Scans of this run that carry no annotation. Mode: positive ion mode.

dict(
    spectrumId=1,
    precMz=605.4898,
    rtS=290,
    peaks={
    603.5248: 999,
    319.2633: 223,
    387.3281: 209,
    369.3309: 196,
    191.1554: 185,
    245.1932: 181,
    247.1820: 181,
    569.4852: 175,
    331.2723: 171,
    407.2982: 164,
    545.4417: 162,
    351.3034: 160,
    587.5022: 160,
    228.1878: 158
}
)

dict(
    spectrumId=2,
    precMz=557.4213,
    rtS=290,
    peaks={
    227.1827: 999,
    555.4303: 780,
    261.1768: 577,
    279.2178: 550,
    137.1311: 539,
    363.2921: 454,
    419.3530: 427,
    119.1140: 411,
    541.4571: 406,
    307.2246: 358,
    333.2841: 353,
    123.0859: 347,
    535.4512: 315,
    319.1333: 310
}
)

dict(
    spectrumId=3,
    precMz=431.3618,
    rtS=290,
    peaks={
    429.3870: 999,
    431.3657: 764,
    345.2874: 497,
    175.1469: 420,
    387.3473: 415,
    233.1668: 360,
    387.3170: 360,
    133.1422: 355,
    205.1370: 344,
    351.2615: 344,
    200.1434: 322,
    263.2620: 322,
    117.0997: 317,
    299.3561: 317
}
)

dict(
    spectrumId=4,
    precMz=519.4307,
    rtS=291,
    peaks={
    517.4716: 999,
    363.3302: 376,
    345.3004: 323,
    516.4682: 230,
    183.1431: 208,
    333.3092: 205,
    106.0836: 199,
    233.1834: 199,
    516.4328: 189,
    105.1031: 180,
    402.3467: 180,
    123.1449: 174,
    403.3766: 174,
    503.4509: 174
}
)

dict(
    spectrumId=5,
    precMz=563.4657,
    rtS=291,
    peaks={
    561.5023: 999,
    227.1948: 586,
    171.1553: 510,
    245.2118: 390,
    125.1354: 369,
    277.2534: 359,
    157.1300: 303,
    401.3328: 242,
    503.4556: 204,
    319.2842: 201,
    543.4802: 189,
    387.3455: 188,
    421.3789: 161,
    560.4833: 161
}
)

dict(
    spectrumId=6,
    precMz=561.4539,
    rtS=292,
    peaks={
    171.1563: 999,
    157.1357: 765,
    559.4980: 757,
    373.3369: 648,
    125.1341: 640,
    369.3423: 593,
    355.3231: 587,
    213.1807: 540,
    267.2458: 540,
    227.2024: 534,
    228.2051: 512,
    97.1307: 478,
    245.2171: 451,
    525.4718: 418
}
)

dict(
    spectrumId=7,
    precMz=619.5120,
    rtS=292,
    peaks={
    617.5681: 999,
    151.1206: 350,
    369.3428: 284,
    245.2173: 277,
    601.4920: 267,
    309.2585: 260,
    563.5251: 260,
    447.4087: 234,
    195.1545: 231,
    449.3585: 227,
    349.2878: 218,
    117.1087: 214,
    139.1608: 211,
    151.0991: 211
}
)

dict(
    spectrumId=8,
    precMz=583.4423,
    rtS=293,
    peaks={
    581.4777: 999,
    111.1088: 694,
    395.3046: 694,
    423.3083: 671,
    333.2932: 655,
    214.1018: 640,
    265.2093: 625,
    365.3003: 602,
    211.1456: 595,
    409.3169: 579,
    227.1838: 564,
    367.3082: 534,
    193.1642: 518,
    209.2140: 518
}
)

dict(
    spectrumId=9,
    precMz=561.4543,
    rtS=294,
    peaks={
    559.4641: 999,
    125.1276: 562,
    227.1840: 406,
    559.5089: 368,
    171.1464: 309,
    279.2281: 271,
    545.4833: 271,
    416.3438: 256,
    245.2012: 248,
    363.3079: 240,
    373.3140: 238,
    277.2545: 227,
    249.2079: 222,
    275.1938: 215
}
)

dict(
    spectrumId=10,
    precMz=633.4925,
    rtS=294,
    peaks={
    171.1445: 999,
    227.1859: 757,
    427.3469: 367,
    631.5019: 367,
    125.1300: 359,
    163.1523: 330,
    445.3619: 302,
    577.4895: 302,
    631.5579: 302,
    181.1757: 281,
    335.2709: 278,
    109.1296: 265,
    472.3701: 260,
    98.1314: 252
}
)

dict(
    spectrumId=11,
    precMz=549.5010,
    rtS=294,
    peaks={
    547.4965: 999,
    431.3864: 224,
    147.1526: 201,
    191.1528: 156,
    339.2976: 142,
    435.3906: 135,
    337.2969: 128,
    433.3992: 127,
    487.3976: 119,
    349.3345: 116,
    193.1694: 111,
    211.2538: 111,
    375.3419: 110,
    267.2194: 105
}
)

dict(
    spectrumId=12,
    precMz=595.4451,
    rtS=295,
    peaks={
    595.4521: 999,
    593.4956: 675,
    409.3167: 411,
    593.4611: 390,
    209.1250: 324,
    407.2904: 316,
    267.2096: 285,
    435.2987: 271,
    563.4819: 264,
    361.2405: 227,
    123.1081: 216,
    407.3192: 216,
    589.9294: 190,
    210.1310: 187
}
)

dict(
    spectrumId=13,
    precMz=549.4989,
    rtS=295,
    peaks={
    549.4979: 999,
    547.4777: 400,
    227.1805: 145,
    125.1269: 88,
    191.1467: 77,
    171.1401: 74,
    546.4406: 68,
    387.3267: 67,
    107.1084: 64,
    547.5495: 57,
    349.2827: 55,
    193.1597: 52,
    529.4561: 51,
    97.1201: 49
}
)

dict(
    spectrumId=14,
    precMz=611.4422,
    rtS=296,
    peaks={
    423.3158: 999,
    211.1513: 509,
    437.3368: 505,
    197.1349: 415,
    227.1926: 402,
    609.5033: 334,
    424.3177: 305,
    608.5220: 261,
    213.1725: 253,
    111.0719: 245,
    97.1291: 216,
    245.1900: 212,
    438.3391: 204,
    401.3181: 160
}
)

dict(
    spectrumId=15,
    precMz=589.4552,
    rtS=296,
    peaks={
    227.1911: 999,
    171.1489: 558,
    213.1715: 550,
    383.3157: 432,
    125.1307: 381,
    401.3313: 256,
    415.3477: 255,
    397.3337: 242,
    571.4670: 239,
    157.1293: 237,
    228.1938: 184,
    153.1325: 178,
    231.1903: 170,
    245.2052: 132
}
)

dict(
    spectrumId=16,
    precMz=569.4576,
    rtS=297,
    peaks={
    567.5071: 999,
    97.0903: 759,
    331.2831: 703,
    125.1288: 695,
    352.3147: 687,
    567.4308: 687,
    245.2198: 639,
    211.1936: 631,
    211.1532: 615,
    566.5242: 599,
    183.1531: 575,
    227.1935: 575,
    333.2924: 559,
    245.0032: 535
}
)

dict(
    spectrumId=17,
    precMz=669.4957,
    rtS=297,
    peaks={
    667.5176: 999,
    121.1321: 242,
    227.2084: 222,
    463.3420: 220,
    267.1939: 217,
    147.1563: 207,
    153.1336: 207,
    239.2137: 205,
    211.1471: 200,
    213.1734: 195,
    473.3741: 195,
    441.3388: 190,
    207.1855: 187,
    293.2964: 182
}
)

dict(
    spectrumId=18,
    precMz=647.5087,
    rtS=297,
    peaks={
    645.5695: 999,
    171.1477: 684,
    213.1715: 670,
    135.1146: 608,
    227.1868: 581,
    347.2761: 511,
    349.2922: 475,
    253.2192: 440,
    97.1275: 409,
    321.2304: 409,
    323.2783: 409,
    121.1285: 404,
    415.3475: 395,
    107.1139: 364
}
)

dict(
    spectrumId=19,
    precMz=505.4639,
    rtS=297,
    peaks={
    503.4384: 999,
    503.4670: 941,
    487.4711: 358,
    335.2750: 231,
    261.1754: 217,
    391.3509: 217,
    347.3026: 211,
    267.2365: 205,
    487.3954: 205,
    320.7303: 193,
    139.1293: 191,
    107.1155: 179,
    145.1345: 173,
    155.1449: 173
}
)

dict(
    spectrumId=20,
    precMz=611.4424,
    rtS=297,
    peaks={
    611.4425: 999,
    423.2970: 311,
    211.1433: 272,
    437.3134: 222,
    227.1773: 150,
    424.2985: 109,
    125.1252: 105,
    438.3181: 80,
    213.1616: 77,
    267.2191: 71,
    171.1403: 66,
    609.4648: 63,
    358.2911: 54,
    197.1259: 51
}
)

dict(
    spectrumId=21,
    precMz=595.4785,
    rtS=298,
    peaks={
    595.4827: 999,
    593.4584: 251,
    351.2922: 244,
    209.1675: 240,
    592.5009: 240,
    245.1885: 238,
    592.4688: 231,
    171.1389: 199,
    227.1734: 194,
    309.2426: 194,
    407.3347: 181,
    279.2278: 179,
    593.5029: 177,
    421.3393: 175
}
)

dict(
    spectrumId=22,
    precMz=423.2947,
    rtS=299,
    peaks={
    421.3128: 999,
    420.3020: 423,
    230.2299: 351,
    296.2672: 340,
    420.3471: 318,
    213.2041: 302,
    353.8885: 302,
    135.1315: 296,
    155.0983: 296,
    275.2541: 296,
    175.1379: 291,
    194.1521: 291,
    199.0931: 291,
    237.1118: 291
}
)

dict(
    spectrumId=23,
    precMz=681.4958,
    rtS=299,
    peaks={
    679.5669: 999,
    211.1208: 402,
    184.1036: 393,
    679.4379: 334,
    678.5197: 264,
    677.4789: 249,
    161.1191: 188,
    493.3134: 181,
    491.3067: 179,
    165.1138: 175,
    227.1613: 175,
    201.1156: 162,
    375.2985: 160,
    619.4485: 160
}
)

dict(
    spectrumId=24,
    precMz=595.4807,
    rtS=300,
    peaks={
    409.2796: 999,
    593.4265: 743,
    439.2979: 683,
    227.1663: 552,
    351.2668: 552,
    245.1830: 497,
    437.2895: 477,
    469.3264: 462,
    407.3127: 452,
    163.1335: 442,
    495.3451: 442,
    221.1544: 427,
    149.1217: 422,
    211.1329: 422
}
)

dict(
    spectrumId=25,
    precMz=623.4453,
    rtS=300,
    peaks={
    621.4955: 999,
    435.2645: 832,
    209.1080: 806,
    437.2792: 605,
    621.4614: 584,
    227.1591: 496,
    436.2655: 467,
    251.1650: 409,
    109.0775: 405,
    171.1301: 376,
    438.2773: 365,
    621.4189: 361,
    211.1272: 357,
    191.1303: 328
}
)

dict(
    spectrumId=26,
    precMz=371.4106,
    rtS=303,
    peaks={
    268.3143: 999,
    269.3144: 217,
    105.0888: 112,
    333.2312: 84,
    143.0727: 66,
    202.0997: 66,
    131.0736: 65,
    141.0203: 63,
    121.9536: 62,
    158.9741: 59,
    109.1197: 57,
    211.2475: 56,
    343.2777: 56,
    153.0504: 54
}
)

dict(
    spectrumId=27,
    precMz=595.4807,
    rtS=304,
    peaks={
    593.4468: 999,
    437.2954: 502,
    575.4316: 416,
    579.4847: 416,
    125.1164: 393,
    195.1426: 389,
    379.2708: 384,
    291.2496: 375,
    351.2374: 361,
    293.2553: 357,
    138.0885: 312,
    409.3052: 307,
    204.1431: 276,
    305.7333: 271
}
)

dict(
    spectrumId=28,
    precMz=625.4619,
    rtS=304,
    peaks={
    437.3235: 999,
    211.1459: 430,
    438.3279: 318,
    227.1814: 226,
    171.1398: 190,
    125.1254: 161,
    623.4720: 133,
    212.1478: 125,
    97.1251: 121,
    415.3402: 91,
    249.1669: 76,
    439.3296: 72,
    228.1884: 70,
    261.1719: 59
}
)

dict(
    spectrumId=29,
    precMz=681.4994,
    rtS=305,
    peaks={
    267.1836: 999,
    493.3549: 824,
    437.3208: 646,
    184.1197: 561,
    494.3483: 471,
    679.5438: 329,
    185.1748: 302,
    123.1109: 296,
    435.3368: 284,
    109.1272: 281,
    373.2822: 281,
    679.6116: 281,
    335.2969: 275,
    161.1289: 265
}
)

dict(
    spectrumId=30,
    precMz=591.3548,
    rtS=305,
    peaks={
    137.0930: 999,
    189.1371: 643,
    201.1037: 473,
    175.1187: 369,
    174.1084: 354,
    589.5462: 346,
    203.1540: 336,
    403.3388: 307,
    247.1182: 305,
    589.4679: 268,
    589.4853: 250,
    205.1000: 225,
    129.1017: 219,
    185.1797: 192
}
)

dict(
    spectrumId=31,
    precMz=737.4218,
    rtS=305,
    peaks={
    177.0941: 999,
    137.0930: 721,
    511.4744: 714,
    245.1885: 698,
    195.1612: 658,
    229.1802: 658,
    401.3621: 650,
    449.3630: 619,
    199.0933: 610,
    249.2057: 610,
    493.3576: 610,
    735.5372: 595,
    107.1111: 579,
    109.0939: 579
}
)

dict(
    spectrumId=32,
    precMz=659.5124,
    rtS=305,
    peaks={
    227.1825: 999,
    163.1556: 341,
    471.3755: 329,
    472.3717: 319,
    657.5385: 288,
    171.1396: 275,
    307.2297: 273,
    191.1552: 260,
    228.1844: 247,
    377.3362: 245,
    261.1066: 242,
    415.3299: 242,
    121.1309: 240,
    231.1798: 240
}
)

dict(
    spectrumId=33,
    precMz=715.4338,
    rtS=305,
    peaks={
    177.0987: 999,
    145.0638: 496,
    137.0928: 226,
    178.1018: 161,
    117.0616: 135,
    149.0955: 92,
    189.1371: 92,
    146.0672: 75,
    175.1208: 68,
    163.1145: 65,
    203.1597: 59,
    147.0782: 47,
    151.1122: 46,
    138.0960: 42
}
)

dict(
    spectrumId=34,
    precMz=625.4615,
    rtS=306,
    peaks={
    625.4595: 999,
    437.3116: 384,
    211.1406: 209,
    438.3135: 91,
    227.1786: 76,
    125.1240: 72,
    171.1393: 61,
    107.1097: 38,
    423.2959: 32,
    439.3196: 30,
    97.1207: 29,
    415.3246: 29,
    623.4724: 24,
    135.1087: 24
}
)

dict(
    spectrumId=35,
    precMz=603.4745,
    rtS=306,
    peaks={
    227.1789: 999,
    171.1405: 517,
    397.3123: 423,
    415.3273: 386,
    125.1241: 292,
    153.1243: 206,
    585.4592: 143,
    97.1221: 129,
    107.1088: 126,
    245.1935: 111,
    228.1819: 94,
    379.2925: 93,
    398.3153: 92,
    416.3291: 88
}
)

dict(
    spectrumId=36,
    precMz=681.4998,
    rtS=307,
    peaks={
    681.5021: 999,
    493.3542: 272,
    184.1137: 244,
    267.1804: 212,
    437.3151: 187,
    679.6124: 134,
    111.0716: 104,
    679.5081: 102,
    121.1274: 87,
    212.1973: 82,
    305.2083: 81,
    564.4799: 80,
    175.1545: 77,
    268.1865: 77
}
)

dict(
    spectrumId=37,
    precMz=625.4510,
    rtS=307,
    peaks={
    437.3152: 999,
    211.1448: 847,
    227.1812: 768,
    171.1413: 574,
    438.3230: 415,
    622.5352: 411,
    151.1463: 328,
    161.1425: 315,
    415.3280: 294,
    416.3281: 280,
    163.1480: 245,
    252.1887: 239,
    397.3133: 239,
    169.1083: 235
}
)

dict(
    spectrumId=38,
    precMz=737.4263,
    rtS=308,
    peaks={
    737.4329: 999,
    733.6585: 192,
    735.5411: 192,
    137.0973: 175,
    543.3267: 170,
    367.2897: 166,
    193.1681: 160,
    105.0986: 158,
    594.4446: 149,
    677.5158: 147,
    415.3457: 143,
    167.1424: 141,
    537.4256: 141,
    735.4141: 134
}
)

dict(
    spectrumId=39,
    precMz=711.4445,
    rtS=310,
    peaks={
    539.3087: 999,
    513.2841: 944,
    367.2067: 881,
    177.0850: 872,
    199.1306: 659,
    341.1809: 589,
    173.1129: 580,
    155.0967: 509,
    540.3086: 470,
    447.3692: 466,
    393.2233: 395,
    145.0574: 387,
    151.1008: 379,
    187.1731: 359
}
)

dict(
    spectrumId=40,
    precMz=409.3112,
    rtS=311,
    peaks={
    173.1211: 999,
    328.2083: 865,
    333.2677: 812,
    289.7180: 786,
    227.1050: 773,
    136.0963: 745,
    243.1510: 719,
    209.1134: 692,
    384.2615: 679,
    161.0894: 666,
    174.1606: 666,
    107.1077: 653,
    267.1358: 653,
    334.2558: 653
}
)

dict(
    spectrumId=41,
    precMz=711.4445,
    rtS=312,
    peaks={
    397.3229: 999,
    709.6321: 766,
    707.5438: 655,
    341.2550: 643,
    184.1216: 605,
    709.5874: 583,
    513.3234: 566,
    107.1139: 555,
    709.5511: 472,
    393.2646: 449,
    708.5804: 438,
    94.1060: 433,
    177.1426: 422,
    709.6790: 410
}
)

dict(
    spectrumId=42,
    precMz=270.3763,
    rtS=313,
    peaks={
    112.1056: 999,
    198.1751: 999,
    140.0525: 931,
    115.0834: 762,
    252.1671: 762,
    105.0894: 728,
    135.1446: 728,
    148.1249: 694,
    197.8784: 677,
    174.1449: 660,
    144.1129: 626,
    201.1142: 610,
    229.1533: 559,
    119.1291: 542
}
)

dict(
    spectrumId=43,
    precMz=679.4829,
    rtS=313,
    peaks={
    679.4827: 999,
    491.3345: 494,
    211.1443: 388,
    677.5571: 369,
    638.5042: 317,
    335.2935: 292,
    677.5186: 287,
    107.1079: 273,
    123.0715: 248,
    163.1830: 237,
    171.1414: 232,
    231.1898: 232,
    191.1539: 229,
    365.2217: 224
}
)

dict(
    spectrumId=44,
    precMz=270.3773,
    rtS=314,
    peaks={
    156.2031: 999,
    60.0165: 807,
    250.2065: 730,
    252.1384: 730,
    105.0588: 692,
    63.9998: 679,
    119.0963: 679,
    203.1136: 628,
    105.0874: 615,
    144.9848: 602,
    175.1210: 589,
    222.0508: 589,
    264.1898: 589,
    178.1100: 563
}
)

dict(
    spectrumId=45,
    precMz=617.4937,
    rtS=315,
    peaks={
    227.1700: 999,
    171.1324: 844,
    617.4893: 699,
    241.1885: 573,
    615.4622: 517,
    185.1518: 469,
    429.3225: 410,
    125.1182: 399,
    411.3134: 356,
    139.1374: 287,
    277.2339: 279,
    131.1096: 276,
    415.3154: 268,
    393.2943: 254
}
)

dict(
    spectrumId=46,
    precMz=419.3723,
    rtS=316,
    peaks={
    419.3738: 999,
    417.3607: 131,
    227.1094: 100,
    387.3388: 98,
    401.3630: 92,
    119.0431: 78,
    163.0597: 78,
    402.3636: 73,
    90.9170: 71,
    252.1910: 71,
    212.1837: 67,
    260.2314: 67,
    220.0210: 66,
    318.3272: 64
}
)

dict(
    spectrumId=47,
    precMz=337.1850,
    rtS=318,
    peaks={
    105.0564: 999,
    161.0268: 666,
    123.0663: 599,
    163.0220: 400,
    121.0473: 394,
    325.2766: 381,
    169.1274: 321,
    149.0221: 315,
    335.2418: 309,
    125.0509: 303,
    135.0757: 303,
    206.8798: 297,
    282.1262: 297,
    150.0117: 291
}
)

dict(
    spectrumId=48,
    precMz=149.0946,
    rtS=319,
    peaks={
    105.0561: 999,
    149.0926: 510,
    106.0574: 146,
    106.0785: 76,
    105.0940: 54,
    56.0836: 50,
    75.9081: 47,
    136.8891: 45,
    47.9516: 42,
    97.1191: 42
}
)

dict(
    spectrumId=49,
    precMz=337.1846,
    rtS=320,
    peaks={
    337.1827: 999,
    161.0287: 230,
    105.0561: 156,
    149.0967: 106,
    195.0585: 104,
    173.1316: 91,
    106.0627: 81,
    179.0399: 81,
    194.1569: 81,
    252.8319: 81,
    281.1503: 81,
    107.1034: 79,
    118.1009: 79,
    135.1059: 79
}
)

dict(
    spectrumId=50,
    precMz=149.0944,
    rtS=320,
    peaks={
    105.0570: 999,
    149.0932: 409,
    106.0571: 176,
    49.9659: 95,
    123.9925: 83,
    65.9728: 74,
    87.9099: 59
}
)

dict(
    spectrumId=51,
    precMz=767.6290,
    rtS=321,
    peaks={
    437.3341: 999,
    579.4995: 762,
    227.1887: 729,
    211.1517: 719,
    171.1464: 586,
    107.1122: 564,
    191.1631: 464,
    765.6241: 446,
    131.1181: 424,
    353.3283: 352,
    580.4953: 345,
    125.1295: 331,
    281.2049: 313,
    109.0920: 302
}
)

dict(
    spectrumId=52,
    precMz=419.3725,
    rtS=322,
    peaks={
    417.3693: 999,
    417.3267: 619,
    361.3937: 400,
    127.0739: 380,
    135.1175: 366,
    401.3547: 366,
    97.0910: 360,
    151.0812: 346,
    173.1742: 340,
    199.1190: 340,
    237.1022: 333,
    200.1727: 327,
    401.4141: 327,
    317.1887: 320
}
)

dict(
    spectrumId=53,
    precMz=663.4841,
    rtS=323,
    peaks={
    249.1808: 999,
    475.3687: 711,
    437.3421: 470,
    661.5875: 367,
    249.2200: 263,
    305.2363: 262,
    250.1826: 255,
    209.1767: 237,
    163.1593: 231,
    660.5486: 231,
    337.2025: 193,
    421.3898: 174,
    129.1068: 168,
    211.1753: 164
}
)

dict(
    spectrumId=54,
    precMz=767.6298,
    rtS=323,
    peaks={
    579.5136: 999,
    227.1931: 651,
    437.3416: 647,
    353.3303: 586,
    765.6622: 559,
    211.1555: 475,
    171.1513: 448,
    433.3806: 413,
    453.3905: 387,
    209.1726: 345,
    411.3529: 337,
    577.5004: 322,
    209.1354: 318,
    149.1376: 314
}
)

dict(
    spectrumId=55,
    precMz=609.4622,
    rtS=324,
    peaks={
    421.3358: 999,
    437.3303: 539,
    339.3466: 409,
    607.5193: 367,
    211.1519: 319,
    109.1301: 316,
    171.1509: 313,
    227.1950: 291,
    267.2276: 246,
    294.2677: 231,
    399.3435: 209,
    422.3552: 206,
    606.5426: 206,
    337.1961: 195
}
)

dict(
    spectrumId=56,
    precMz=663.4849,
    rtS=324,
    peaks={
    249.1770: 999,
    661.5690: 976,
    475.3577: 959,
    661.6100: 850,
    349.2959: 795,
    477.3835: 787,
    361.2810: 771,
    511.5273: 739,
    233.1805: 613,
    275.2289: 613,
    337.1963: 598,
    321.2646: 590,
    547.5064: 590,
    467.4561: 582
}
)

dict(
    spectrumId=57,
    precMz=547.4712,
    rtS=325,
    peaks={
    545.5001: 999,
    361.3275: 309,
    432.3939: 258,
    227.1884: 203,
    305.2691: 185,
    335.3129: 185,
    193.1788: 183,
    447.4066: 183,
    121.1318: 167,
    309.3086: 162,
    445.4154: 160,
    529.4747: 153,
    528.4645: 151,
    544.4911: 149
}
)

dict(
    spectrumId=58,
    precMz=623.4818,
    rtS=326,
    peaks={
    621.5430: 999,
    621.5040: 951,
    435.3192: 715,
    436.3219: 628,
    107.1028: 612,
    227.1676: 462,
    241.1936: 435,
    211.1332: 424,
    245.1879: 381,
    293.2162: 365,
    361.2846: 354,
    209.1536: 349,
    329.2349: 344,
    435.4124: 344
}
)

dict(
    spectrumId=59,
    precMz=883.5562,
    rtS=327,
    peaks={
    539.3018: 999,
    711.3981: 562,
    565.3188: 523,
    540.3176: 505,
    341.1787: 484,
    513.2782: 425,
    367.2496: 416,
    367.2029: 410,
    155.0988: 407,
    199.1293: 407,
    105.0847: 369,
    195.0964: 360,
    173.1099: 342,
    881.6298: 333
}
)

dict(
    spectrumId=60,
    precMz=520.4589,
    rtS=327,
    peaks={
    184.1054: 999,
    517.4053: 263,
    125.0218: 244,
    154.1006: 145,
    337.1592: 139,
    393.2864: 130,
    166.0895: 118,
    129.0874: 115,
    518.4050: 115,
    301.1845: 108,
    267.2054: 105,
    147.1497: 100,
    126.0240: 99,
    109.9204: 96
}
)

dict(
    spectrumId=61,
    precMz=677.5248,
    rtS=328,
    peaks={
    515.4146: 999,
    516.4144: 246,
    675.5342: 235,
    449.3303: 178,
    365.2039: 167,
    675.4636: 153,
    217.1530: 147,
    195.1371: 135,
    267.2058: 134,
    674.5536: 128,
    362.3300: 119,
    517.4046: 115,
    201.1614: 111,
    137.1557: 107
}
)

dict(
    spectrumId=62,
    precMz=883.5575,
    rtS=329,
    peaks={
    881.6660: 999,
    539.3068: 973,
    517.3743: 770,
    309.1965: 685,
    513.2897: 685,
    209.1494: 660,
    880.6200: 660,
    545.4297: 626,
    571.4301: 626,
    368.2156: 593,
    169.1309: 559,
    547.4569: 559,
    493.3842: 516,
    83.8847: 508
}
)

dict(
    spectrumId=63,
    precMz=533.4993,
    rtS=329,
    peaks={
    531.4599: 999,
    531.3995: 233,
    246.1878: 216,
    277.2240: 204,
    125.1123: 182,
    337.1676: 177,
    517.4029: 173,
    159.1475: 170,
    261.1880: 165,
    449.3833: 160,
    205.1649: 158,
    271.2141: 158,
    123.0654: 156,
    224.1788: 153
}
)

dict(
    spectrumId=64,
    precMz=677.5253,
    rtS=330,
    peaks={
    515.3964: 999,
    516.3875: 418,
    675.5153: 287,
    365.1862: 275,
    337.1504: 247,
    674.5180: 247,
    195.1389: 196,
    119.1003: 194,
    157.1251: 186,
    185.1663: 186,
    291.2315: 182,
    249.1822: 176,
    675.5443: 176,
    201.1600: 170
}
)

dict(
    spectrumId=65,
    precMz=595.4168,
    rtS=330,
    peaks={
    283.0620: 999,
    313.3223: 809,
    593.4257: 489,
    415.2832: 350,
    314.3297: 334,
    275.1714: 299,
    576.4191: 255,
    227.1565: 250,
    291.2362: 233,
    405.2912: 231,
    315.2445: 225,
    199.1803: 193,
    235.1757: 187,
    434.2998: 179
}
)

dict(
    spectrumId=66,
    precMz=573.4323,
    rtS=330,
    peaks={
    313.3188: 999,
    314.3212: 417,
    98.9984: 141,
    275.1667: 122,
    571.4835: 100,
    261.1515: 98,
    337.1553: 98,
    155.0350: 80,
    239.2731: 72,
    315.3196: 71,
    401.2564: 68,
    227.1610: 68,
    333.2567: 64,
    259.2003: 62
}
)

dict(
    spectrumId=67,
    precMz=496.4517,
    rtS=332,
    peaks={
    184.1070: 999,
    125.0200: 257,
    267.2093: 169,
    185.1113: 165,
    160.8168: 160,
    109.0819: 158,
    141.0316: 137,
    267.1443: 128,
    247.2100: 126,
    171.1288: 124,
    346.2305: 124,
    135.1501: 122,
    107.1064: 120,
    293.2578: 118
}
)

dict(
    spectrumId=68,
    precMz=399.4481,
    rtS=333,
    peaks={
    296.3565: 999,
    297.3581: 158,
    155.1383: 148,
    128.0848: 143,
    155.2002: 139,
    227.1170: 131,
    140.1190: 129,
    149.1243: 129,
    379.3844: 129,
    195.1173: 126,
    234.1505: 126,
    171.1354: 121,
    209.1144: 121,
    181.1237: 119
}
)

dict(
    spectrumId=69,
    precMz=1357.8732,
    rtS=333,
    peaks={
    1357.8585: 999,
    617.5089: 206,
    450.7244: 203,
    603.5762: 174,
    907.5894: 174,
    1356.0936: 174,
    567.4739: 171,
    219.1856: 164,
    487.4435: 161,
    536.4748: 158,
    537.1849: 158,
    1336.6982: 158,
    399.4375: 155,
    857.7877: 155
}
)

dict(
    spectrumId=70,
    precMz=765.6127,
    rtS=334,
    peaks={
    765.6027: 999,
    763.5982: 280,
    351.2876: 224,
    439.3141: 182,
    578.4623: 179,
    227.1805: 164,
    577.4681: 149,
    437.3046: 132,
    323.2623: 131,
    291.2219: 124,
    275.2577: 116,
    579.4800: 116,
    175.1500: 113,
    762.6185: 110
}
)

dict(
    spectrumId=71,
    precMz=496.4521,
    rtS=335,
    peaks={
    184.1107: 999,
    125.0247: 318,
    104.1273: 135,
    166.0955: 100,
    185.1115: 81,
    313.3339: 55,
    258.1578: 46,
    99.0027: 44,
    478.4265: 42
}
)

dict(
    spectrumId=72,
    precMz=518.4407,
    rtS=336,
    peaks={
    459.3367: 999,
    516.4065: 355,
    147.0106: 315,
    104.1264: 294,
    415.3003: 237,
    460.3522: 219,
    516.4344: 217,
    515.4164: 199,
    309.3297: 182,
    445.3830: 179,
    101.9786: 176,
    277.2328: 173,
    229.1772: 170,
    305.1886: 165
}
)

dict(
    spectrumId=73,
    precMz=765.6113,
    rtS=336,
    peaks={
    577.4399: 999,
    763.5753: 586,
    578.4526: 413,
    351.2797: 401,
    437.3028: 397,
    353.2971: 382,
    227.1743: 370,
    125.1228: 363,
    291.2271: 355,
    211.1319: 343,
    594.4174: 305,
    283.0820: 289,
    479.2999: 262,
    460.3577: 255
}
)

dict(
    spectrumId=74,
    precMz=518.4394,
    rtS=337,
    peaks={
    460.3198: 999,
    459.3190: 840,
    173.1547: 711,
    133.1236: 613,
    458.3291: 583,
    515.4271: 522,
    377.2924: 514,
    516.4508: 507,
    163.0967: 500,
    139.1253: 492,
    516.3751: 492,
    515.3697: 484,
    191.2040: 462,
    269.2131: 462
}
)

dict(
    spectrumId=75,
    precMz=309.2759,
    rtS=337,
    peaks={
    165.1152: 999,
    166.1180: 124,
    123.0680: 114,
    179.1365: 98,
    109.0428: 97,
    193.1526: 94,
    235.2075: 80,
    108.0364: 64,
    119.8829: 55,
    153.0932: 53,
    105.0843: 52,
    203.2134: 50,
    166.1503: 45,
    167.1535: 44
}
)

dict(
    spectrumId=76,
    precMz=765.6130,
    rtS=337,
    peaks={
    275.2453: 999,
    438.2771: 902,
    353.2883: 814,
    171.1300: 796,
    293.2595: 787,
    577.4174: 743,
    277.1735: 734,
    437.2835: 725,
    580.4329: 646,
    351.2651: 637,
    563.4029: 628,
    361.2797: 602,
    579.4404: 575,
    223.1265: 548
}
)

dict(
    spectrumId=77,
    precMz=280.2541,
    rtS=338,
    peaks={
    224.1590: 999,
    150.1112: 730,
    195.1127: 332,
    194.1055: 223,
    152.1254: 207,
    151.1083: 184,
    148.0894: 174,
    225.1603: 172,
    110.1112: 165,
    185.2268: 158,
    164.1346: 137,
    178.1089: 137,
    54.9693: 135,
    137.1129: 128
}
)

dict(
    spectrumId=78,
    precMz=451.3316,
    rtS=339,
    peaks={
    166.1464: 999,
    449.3573: 831,
    235.1217: 530,
    114.1063: 513,
    249.1906: 504,
    189.1562: 495,
    283.1471: 495,
    170.1268: 487,
    262.1691: 487,
    413.2968: 487,
    143.1226: 469,
    161.8548: 469,
    167.0569: 469,
    307.2286: 469
}
)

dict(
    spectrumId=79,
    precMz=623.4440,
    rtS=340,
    peaks={
    623.4398: 999,
    621.5082: 117,
    621.4655: 87,
    337.1833: 87,
    551.3644: 58,
    107.1097: 53,
    171.1496: 50,
    291.2718: 47,
    383.3406: 47,
    606.4961: 47,
    439.3375: 44,
    441.3297: 42,
    584.4991: 42,
    603.5287: 42
}
)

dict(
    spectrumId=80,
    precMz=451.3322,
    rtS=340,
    peaks={
    451.3312: 999,
    449.3893: 157,
    166.1546: 143,
    180.1815: 117,
    227.2086: 113,
    325.2222: 111,
    155.9008: 109,
    354.2570: 109,
    147.1166: 107,
    225.0584: 105,
    197.1033: 101,
    199.9867: 101,
    228.1868: 101,
    153.1568: 97
}
)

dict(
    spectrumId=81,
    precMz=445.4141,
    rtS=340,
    peaks={
    445.4089: 999,
    245.1947: 111,
    383.2628: 105,
    156.1343: 103,
    247.2261: 100,
    277.2433: 96,
    133.0919: 95,
    412.3995: 95,
    231.2279: 91,
    437.3229: 91,
    361.2455: 89,
    345.2902: 87,
    307.2207: 86,
    134.1378: 84
}
)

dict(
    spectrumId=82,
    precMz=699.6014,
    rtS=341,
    peaks={
    511.5080: 999,
    681.6436: 617,
    133.1414: 505,
    697.6498: 494,
    233.2309: 483,
    640.5621: 472,
    682.6548: 438,
    280.3236: 404,
    227.2069: 393,
    527.5159: 365,
    663.6498: 365,
    453.4149: 359,
    475.3828: 359,
    265.2777: 354
}
)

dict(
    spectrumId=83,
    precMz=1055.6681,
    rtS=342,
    peaks={
    367.2542: 999,
    539.3821: 928,
    711.5135: 488,
    685.4884: 388,
    209.1880: 361,
    368.2591: 349,
    1053.9226: 309,
    109.1068: 281,
    267.2572: 281,
    713.6542: 277,
    540.3977: 270,
    513.3641: 266,
    1051.9307: 258,
    503.5627: 254
}
)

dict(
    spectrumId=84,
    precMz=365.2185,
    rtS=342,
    peaks={
    105.0589: 999,
    211.1201: 729,
    130.1161: 443,
    149.1952: 443,
    91.0810: 426,
    142.0775: 426,
    196.8330: 426,
    261.2578: 426,
    262.1490: 426,
    163.1134: 417,
    276.2929: 408,
    249.2456: 400,
    174.1597: 391,
    221.9260: 391
}
)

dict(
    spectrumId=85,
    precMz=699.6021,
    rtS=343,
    peaks={
    511.4720: 999,
    697.6161: 714,
    223.1661: 642,
    133.1339: 552,
    355.2346: 537,
    681.6204: 533,
    581.5110: 437,
    105.0594: 433,
    155.1500: 414,
    227.1813: 390,
    407.2768: 385,
    365.2281: 376,
    125.1333: 347,
    493.4683: 338
}
)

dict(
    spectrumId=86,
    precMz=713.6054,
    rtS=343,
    peaks={
    365.2293: 999,
    366.2352: 823,
    711.5939: 812,
    367.2378: 569,
    368.2492: 402,
    133.1392: 290,
    529.4508: 208,
    227.1913: 206,
    373.2907: 202,
    693.6055: 180,
    153.1327: 172,
    213.1703: 170,
    351.3015: 170,
    107.1135: 168
}
)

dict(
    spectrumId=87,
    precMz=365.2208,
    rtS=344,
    peaks={
    105.0530: 999,
    121.0559: 541,
    178.0844: 522,
    245.2344: 495,
    99.0671: 449,
    207.1419: 449,
    147.1035: 440,
    327.2638: 440,
    205.0977: 431,
    209.1559: 431,
    166.1042: 422,
    111.1018: 412,
    115.0795: 403,
    165.0620: 403
}
)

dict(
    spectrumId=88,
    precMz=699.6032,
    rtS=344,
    peaks={
    365.2045: 999,
    697.5556: 761,
    361.2630: 531,
    697.6130: 380,
    107.1076: 355,
    121.1247: 355,
    366.2118: 355,
    682.4901: 322,
    184.1045: 309,
    247.1314: 309,
    511.4326: 309,
    53.0565: 297,
    417.3754: 297,
    585.4484: 289
}
)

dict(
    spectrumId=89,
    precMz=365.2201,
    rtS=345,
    peaks={
    106.0934: 999,
    251.0829: 870,
    201.1784: 837,
    247.2127: 837,
    111.0986: 773,
    146.0806: 757,
    166.1256: 757,
    234.0483: 757,
    235.1570: 757,
    159.0415: 741,
    192.1602: 741,
    145.0920: 725,
    179.1349: 725,
    161.0137: 709
}
)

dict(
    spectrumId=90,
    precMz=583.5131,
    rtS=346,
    peaks={
    581.4651: 999,
    365.1949: 352,
    109.1180: 325,
    255.1578: 278,
    293.2591: 257,
    375.2838: 237,
    513.4479: 213,
    211.1223: 210,
    107.1085: 207,
    207.1538: 203,
    137.1203: 200,
    291.2445: 200,
    374.2828: 200,
    159.1118: 196
}
)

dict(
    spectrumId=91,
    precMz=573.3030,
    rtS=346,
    peaks={
    233.1246: 999,
    571.5069: 757,
    385.3109: 654,
    386.3209: 400,
    261.2048: 369,
    381.3021: 361,
    151.1396: 349,
    171.1362: 345,
    559.4335: 345,
    227.1739: 321,
    234.1364: 305,
    119.1108: 293,
    105.0569: 289,
    365.2107: 289
}
)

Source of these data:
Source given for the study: LapTop
Instrument: maXis
Study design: 47 runs from 96-well plate positions, measured on a maXis instrument.
Project: LapTop v2
